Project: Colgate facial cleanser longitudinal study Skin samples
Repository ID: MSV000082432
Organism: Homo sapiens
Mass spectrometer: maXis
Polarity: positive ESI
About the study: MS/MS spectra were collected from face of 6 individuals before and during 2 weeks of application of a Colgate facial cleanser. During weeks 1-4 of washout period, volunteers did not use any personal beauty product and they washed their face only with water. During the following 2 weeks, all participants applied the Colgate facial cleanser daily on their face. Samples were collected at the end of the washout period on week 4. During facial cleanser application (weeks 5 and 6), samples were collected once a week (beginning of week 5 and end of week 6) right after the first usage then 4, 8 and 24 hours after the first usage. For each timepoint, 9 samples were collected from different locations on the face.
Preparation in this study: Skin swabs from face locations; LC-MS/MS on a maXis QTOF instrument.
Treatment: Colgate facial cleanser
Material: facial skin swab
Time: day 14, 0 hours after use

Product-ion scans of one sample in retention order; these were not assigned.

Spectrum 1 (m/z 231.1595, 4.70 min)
104.076:11 139.108:5 185.143:12 186.141:14 187.076:15 189.107:10 213.092:12 213.156:26 231.162:100

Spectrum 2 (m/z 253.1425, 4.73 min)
107.088:36 163.151:14 167.102:14 177.164:15 195.175:12 209.074:16 218.197:9 237.220:11 245.979:11 253.144:100

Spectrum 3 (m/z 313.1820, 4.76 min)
132.105:6 172.977:7 175.101:7 179.112:8 237.021:8 251.166:7 259.203:7 295.224:20 311.213:9 313.184:100

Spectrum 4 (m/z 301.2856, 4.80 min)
129.054:11 156.179:12 240.232:100 241.229:21 266.244:14 267.182:10 272.238:10 275.092:12 285.182:22 301.281:61

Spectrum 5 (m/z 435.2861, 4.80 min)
139.048:16 165.102:14 174.116:15 177.096:14 188.090:14 267.145:14 373.272:16 433.220:13 433.277:63 435.286:100

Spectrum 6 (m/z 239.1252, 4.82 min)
97.100:14 105.030:7 163.109:9 181.194:11 212.102:10 221.200:16 239.128:100

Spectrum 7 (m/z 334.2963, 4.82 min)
119.088:24 133.088:20 173.117:21 175.126:21 251.242:22 272.246:22 275.136:22 279.235:30 317.287:33 334.298:100

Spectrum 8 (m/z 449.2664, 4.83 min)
121.041:12 180.102:13 181.155:16 431.250:17 431.282:18 433.266:21 447.198:11 447.269:24 447.304:13 449.262:100

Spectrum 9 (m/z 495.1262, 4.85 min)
157.122:48 175.092:49 188.015:47 229.153:66 234.072:52 276.248:56 280.154:50 367.182:67 493.264:51 493.296:100

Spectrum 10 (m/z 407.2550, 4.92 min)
116.069:2 121.044:3 171.141:3 190.096:2 247.110:2 388.248:3 389.241:25 390.237:4 390.291:3 407.254:100

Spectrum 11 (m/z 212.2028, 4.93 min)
96.087:20 170.149:22 195.176:16 212.202:100

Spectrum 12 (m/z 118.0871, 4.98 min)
118.058:14 118.085:100 118.123:6

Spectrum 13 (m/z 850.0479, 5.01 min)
236.956:9 297.931:8 299.934:12 527.336:9 543.960:11 563.976:8 675.996:18 695.983:9 808.000:100 850.047:38

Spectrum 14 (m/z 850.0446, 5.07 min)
245.941:7 304.284:10 431.943:8 544.977:10 563.969:7 655.949:7 675.984:23 807.998:100 809.003:27 850.046:36

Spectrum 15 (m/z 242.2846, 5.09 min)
99.076:12 125.100:8 131.087:6 181.085:7 183.099:9 195.177:7 196.145:6 205.193:5 242.286:100

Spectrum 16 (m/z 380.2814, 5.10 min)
107.069:56 207.143:47 253.071:69 261.221:58 288.171:55 333.197:49 343.223:60 355.207:45 378.266:66 380.278:100

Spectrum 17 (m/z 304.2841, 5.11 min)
113.061:78 159.088:64 250.252:64 256.270:53 266.270:46 269.123:72 269.216:73 281.099:49 286.277:100 302.012:63

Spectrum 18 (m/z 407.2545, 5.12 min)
110.108:9 145.108:10 169.082:10 243.173:11 319.175:9 373.285:9 389.245:9 389.260:11 405.287:12 407.257:100

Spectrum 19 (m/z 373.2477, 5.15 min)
151.073:17 215.070:20 242.172:17 254.249:92 309.244:20 313.215:100 314.233:20 355.253:50 371.170:18 373.248:66

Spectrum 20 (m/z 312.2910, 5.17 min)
175.113:16 179.105:14 193.132:12 241.196:13 247.208:12 276.212:14 293.207:21 294.281:100 295.243:13 295.281:33

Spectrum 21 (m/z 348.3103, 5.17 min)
110.095:50 153.105:51 161.131:100 243.174:56 250.153:51 284.246:82 303.190:51 330.307:60 331.303:57 346.307:64

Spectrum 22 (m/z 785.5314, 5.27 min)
189.105:17 268.267:100 286.285:46 371.324:27 373.337:17 413.275:14 443.260:19 455.306:14 496.223:19 596.258:14

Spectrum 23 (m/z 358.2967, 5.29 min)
95.086:37 125.098:31 147.110:30 153.099:30 200.129:34 210.188:30 227.128:30 340.260:31 342.241:32 358.300:100

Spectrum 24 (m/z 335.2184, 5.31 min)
147.116:14 157.103:11 229.162:16 261.228:11 277.212:11 291.198:14 318.209:10 319.234:16 333.258:12 335.216:100

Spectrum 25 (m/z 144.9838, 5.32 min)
99.077:11 121.965:60 122.972:12 144.984:100

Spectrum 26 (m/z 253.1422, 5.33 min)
153.126:52 157.120:40 171.136:100 203.179:20 235.245:89 251.239:60

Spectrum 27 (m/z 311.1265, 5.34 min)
121.104:40 151.113:41 173.080:41 183.107:45 195.133:54 209.161:43 247.215:40 293.217:100 295.146:46 309.198:34

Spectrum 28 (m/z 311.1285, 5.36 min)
119.088:24 189.113:24 193.123:29 195.139:26 203.127:23 251.007:23 266.226:37 268.263:100 277.224:39 293.205:31

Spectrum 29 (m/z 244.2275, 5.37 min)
85.093:8 97.066:7 145.898:4 159.122:10 184.175:6 212.137:6 225.181:6 227.202:15 244.230:100

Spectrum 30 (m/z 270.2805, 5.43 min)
83.049:16 107.083:14 115.076:12 175.147:18 226.262:13 229.228:15 230.227:12 240.176:12 253.178:13 270.284:100
